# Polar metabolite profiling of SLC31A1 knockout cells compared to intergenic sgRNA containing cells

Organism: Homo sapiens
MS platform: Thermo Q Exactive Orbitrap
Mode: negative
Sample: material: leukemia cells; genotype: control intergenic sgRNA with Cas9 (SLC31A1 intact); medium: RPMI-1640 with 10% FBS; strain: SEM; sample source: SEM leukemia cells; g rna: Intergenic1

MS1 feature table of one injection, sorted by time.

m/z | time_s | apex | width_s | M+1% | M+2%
364.001 | 477 | 2.0e5 | 16 | - | -
472.942 | 477 | 1.6e5 | 24 | - | -
100.040 | 477 | 1.1e5 | 60 | - | -
343.992 | 477 | 1.0e5 | 13 | - | -
629.975 | 477 | 1.0e5 | 26 | - | -
197.971 | 477 | 1.0e5 | 9 | - | -
133.014 | 479 | 8.7e5 | 19 | - | -
154.003 | 479 | 2.0e5 | 24 | - | -
245.030 | 479 | 1.4e5 | 73 | - | -
87.885 | 479 | 1.4e5 | 12 | - | -
404.064 | 479 | 1.2e5 | 20 | - | -
395.181 | 479 | 1.1e5 | 8 | - | -
96.009 | 479 | 8.9e4 | 45 | - | -
253.093 | 479 | 8.5e4 | 12 | - | -
131.018 | 480 | 1.6e5 | 23 | - | -
318.055 | 480 | 1.6e5 | 17 | - | -
301.057 | 480 | 1.2e5 | 29 | - | -
381.079 | 480 | 1.2e5 | 21 | - | -
403.941 | 480 | 1.0e5 | 17 | - | -
370.991 | 480 | 9.3e4 | 20 | - | -
217.035 | 481 | 5.3e5 | 19 | - | -
218.031 | 481 | 2.5e5 | 20 | - | -
126.999 | 481 | 2.4e5 | 14 | - | -
294.009 | 481 | 1.8e5 | 24 | - | -
401.124 | 481 | 1.5e5 | 21 | - | -
113.024 | 481 | 1.3e5 | 22 | - | -
305.001 | 481 | 1.3e5 | 17 | - | -
170.986 | 481 | 1.3e5 | 15 | - | -
361.007 | 481 | 1.2e5 | 9 | - | -
153.947 | 481 | 9.4e4 | 44 | - | -
441.978 | 481 | 8.7e4 | 21 | - | -
204.051 | 482 | 5.0e5 | 24 | - | -
131.035 | 482 | 4.3e5 | 9 | - | -
234.062 | 482 | 4.0e5 | 14 | - | -
321.083 | 482 | 3.9e5 | 13 | 14 | -
277.943 | 482 | 3.3e5 | 29 | - | -
151.997 | 482 | 2.5e5 | 22 | - | -
110.025 | 482 | 2.4e5 | 20 | - | -
460.960 | 482 | 2.4e5 | 22 | - | -
616.088 | 482 | 1.9e5 | 19 | - | -
198.954 | 482 | 1.7e5 | 28 | - | -
232.046 | 482 | 1.7e5 | 14 | - | -
394.751 | 482 | 1.5e5 | 20 | - | -
86.025 | 482 | 1.3e5 | 26 | - | -
216.051 | 482 | 1.2e5 | 26 | - | -
419.034 | 482 | 9.9e4 | 21 | - | -
403.061 | 483 | 8.3e5 | 19 | - | -
229.959 | 483 | 3.4e5 | 12 | - | -
402.991 | 483 | 2.7e5 | 12 | - | -
157.014 | 483 | 1.4e5 | 16 | - | -
307.067 | 483 | 1.1e5 | 13 | - | -
389.073 | 484 | 1.2e6 | 13 | 17 | -
319.067 | 484 | 4.4e5 | 15 | - | -
194.906 | 484 | 3.1e5 | 24 | - | -
223.046 | 484 | 2.5e5 | 13 | - | -
808.123 | 484 | 1.9e5 | 14 | - | -
164.056 | 484 | 1.0e5 | 15 | - | -
323.079 | 486 | 2.3e5 | 9 | - | -
639.026 | 486 | 1.4e5 | 8 | - | -
415.052 | 486 | 1.3e5 | 8 | - | -
172.025 | 486 | 1.2e5 | 19 | - | -
248.046 | 486 | 1.2e5 | 8 | - | -
198.003 | 486 | 1.1e5 | 26 | - | -
96.985 | 486 | 9.5e4 | 68 | - | -
261.980 | 486 | 9.2e4 | 8 | - | -
243.062 | 486 | 8.7e4 | 7 | - | -
243.051 | 487 | 6.5e5 | 10 | 13 | -
316.981 | 487 | 5.7e5 | 10 | - | -
154.015 | 487 | 5.4e5 | 27 | - | -
88.004 | 487 | 3.6e5 | 14 | - | -
308.080 | 487 | 3.4e5 | 6 | - | -
313.057 | 487 | 2.7e5 | 10 | - | -
335.078 | 487 | 1.7e5 | 9 | - | -
315.985 | 487 | 1.6e5 | 10 | - | -
183.030 | 487 | 1.5e5 | 14 | - | -
325.998 | 487 | 1.5e5 | 12 | - | -
334.991 | 487 | 1.3e5 | 8 | - | -
363.074 | 487 | 1.2e5 | 10 | - | -
271.046 | 487 | 1.2e5 | 20 | - | -
367.974 | 487 | 1.1e5 | 75 | - | -
333.063 | 487 | 8.7e4 | 10 | - | -
339.036 | 487 | 8.4e4 | 14 | - | -
287.052 | 488 | 8.2e5 | 12 | 15 | -
249.042 | 488 | 5.2e5 | 10 | - | -
239.004 | 488 | 4.8e5 | 12 | - | -
273.061 | 488 | 4.7e5 | 15 | 17 | -
336.074 | 488 | 3.7e5 | 7 | - | -
111.020 | 488 | 3.2e5 | 12 | - | -
108.004 | 488 | 2.9e5 | 74 | - | -
351.074 | 488 | 2.7e5 | 9 | - | -
198.063 | 488 | 2.0e5 | 8 | - | -
125.024 | 488 | 1.8e5 | 15 | - | -
295.067 | 488 | 1.8e5 | 14 | - | -
230.980 | 488 | 1.3e5 | 34 | - | -
348.055 | 488 | 1.3e5 | 6 | - | -
518.941 | 488 | 1.3e5 | 9 | - | -
238.007 | 488 | 1.2e5 | 10 | - | -
201.040 | 489 | 1.4e6 | 13 | 9 | -
407.083 | 489 | 2.2e5 | 9 | - | -
272.054 | 489 | 1.8e5 | 13 | - | -
422.953 | 489 | 1.6e5 | 9 | - | -
561.988 | 489 | 1.3e5 | 13 | - | -
313.023 | 489 | 1.2e5 | 7 | - | -
328.013 | 490 | 8.3e5 | 9 | 13 | -
349.014 | 490 | 6.8e5 | 12 | - | -
344.976 | 490 | 6.1e5 | 9 | 16 | -
440.964 | 490 | 2.4e5 | 9 | - | -
91.022 | 490 | 2.4e5 | 68 | - | -
135.986 | 490 | 2.3e5 | 88 | - | -
343.980 | 490 | 2.1e5 | 7 | - | -
403.556 | 490 | 1.7e5 | 12 | - | -
558.998 | 490 | 1.7e5 | 15 | - | -
141.019 | 490 | 1.4e5 | 22 | - | -
361.990 | 490 | 1.2e5 | 12 | - | -
395.063 | 490 | 1.2e5 | 13 | - | -
198.004 | 490 | 1.0e5 | 7 | - | -
439.967 | 490 | 9.8e4 | 6 | - | -
213.067 | 490 | 9.5e4 | 9 | - | -
351.038 | 490 | 8.4e4 | 6 | - | -
277.037 | 491 | 9.1e5 | 12 | 11 | -
276.041 | 491 | 2.8e5 | 9 | - | -
376.050 | 491 | 2.5e5 | 9 | - | -
372.073 | 491 | 1.6e5 | 5 | - | -
363.038 | 491 | 1.5e5 | 10 | - | -
361.058 | 491 | 1.5e5 | 10 | - | -
102.056 | 491 | 1.0e5 | 20 | - | -
323.043 | 491 | 9.8e4 | 12 | - | -
345.075 | 491 | 9.6e4 | 6 | - | -
336.990 | 491 | 9.6e4 | 9 | - | -
437.094 | 491 | 8.5e4 | 10 | - | -
305.024 | 493 | 5.3e5 | 9 | - | -
266.998 | 493 | 4.8e5 | 13 | - | -
373.069 | 493 | 4.6e5 | 7 | - | -
362.054 | 493 | 3.7e5 | 15 | 22 | -
305.032 | 493 | 3.4e5 | 9 | - | -
362.986 | 493 | 2.5e5 | 8 | - | -
153.031 | 493 | 2.2e5 | 27 | - | -
333.028 | 493 | 1.5e5 | 7 | - | -
331.047 | 493 | 1.2e5 | 7 | - | -
307.066 | 493 | 1.2e5 | 6 | - | -
253.056 | 493 | 9.5e4 | 9 | - | -
304.036 | 493 | 9.2e4 | 7 | - | -
200.950 | 493 | 9.0e4 | 7 | - | -
365.084 | 494 | 5.3e5 | 9 | - | -
332.043 | 494 | 5.0e5 | 9 | - | -
431.031 | 494 | 1.4e5 | 6 | - | -
346.992 | 494 | 1.1e5 | 7 | - | -
81.046 | 494 | 9.2e4 | 12 | - | -
290.056 | 495 | 4.3e5 | 9 | - | -
593.959 | 495 | 3.7e5 | 18 | 21 | -
353.053 | 495 | 2.8e5 | 14 | - | -
365.013 | 495 | 2.4e5 | 9 | - | -
197.911 | 495 | 1.9e5 | 13 | - | -
189.021 | 495 | 1.5e5 | 10 | - | -
173.082 | 495 | 1.2e5 | 6 | - | -
291.053 | 496 | 1.2e6 | 12 | - | -
147.030 | 496 | 6.7e5 | 7 | - | -
247.063 | 496 | 2.8e5 | 9 | - | -
167.021 | 496 | 2.8e5 | 9 | - | -
535.052 | 496 | 2.6e5 | 14 | - | -
375.086 | 496 | 1.8e5 | 6 | - | -
275.021 | 496 | 1.2e5 | 10 | - | -
83.762 | 496 | 1.1e5 | 6 | - | -
446.990 | 497 | 7.2e5 | 8 | 24 | -
163.019 | 497 | 5.8e5 | 29 | - | -
355.069 | 497 | 2.0e5 | 7 | - | -
351.055 | 498 | 1.4e6 | 14 | 19 | -
449.006 | 498 | 7.1e5 | 10 | - | -
164.983 | 498 | 5.6e5 | 6 | - | -
292.072 | 498 | 4.6e5 | 12 | - | -
71.014 | 498 | 3.5e5 | 7 | - | -
162.968 | 498 | 3.3e5 | 9 | - | -
374.113 | 498 | 2.4e5 | 18 | - | -
195.051 | 498 | 1.6e5 | 8 | - | -
335.205 | 498 | 1.4e5 | 8 | - | -
85.008 | 498 | 1.2e5 | 7 | - | -
537.068 | 500 | 2.9e5 | 14 | - | -
165.054 | 500 | 2.8e5 | 9 | - | -
134.986 | 500 | 2.3e5 | 14 | - | -
183.013 | 500 | 2.1e5 | 37 | - | -
85.009 | 500 | 1.9e5 | 14 | - | -
235.170 | 500 | 1.6e5 | 85 | - | -
84.266 | 500 | 1.3e5 | 7 | - | -
353.018 | 501 | 6.2e5 | 8 | - | -
135.071 | 501 | 6.1e5 | 12 | - | -
212.056 | 501 | 5.8e5 | 27 | - | -
517.050 | 501 | 3.5e5 | 6 | - | -
515.074 | 501 | 2.8e5 | 7 | - | -
515.034 | 501 | 2.7e5 | 6 | - | -
211.001 | 501 | 2.6e5 | 12 | - | -
83.014 | 501 | 2.2e5 | 8 | - | -
103.000 | 501 | 2.2e5 | 14 | - | -
233.047 | 501 | 2.0e5 | 30 | - | -
123.902 | 501 | 1.8e5 | 10 | - | -
135.024 | 502 | 1.2e6 | 6 | - | -
117.019 | 502 | 1.1e6 | 6 | - | -
373.045 | 502 | 8.1e5 | 9 | - | -
71.014 | 502 | 3.7e5 | 5 | - | -
105.008 | 502 | 3.2e5 | 10 | - | -
394.009 | 502 | 3.0e5 | 17 | - | -
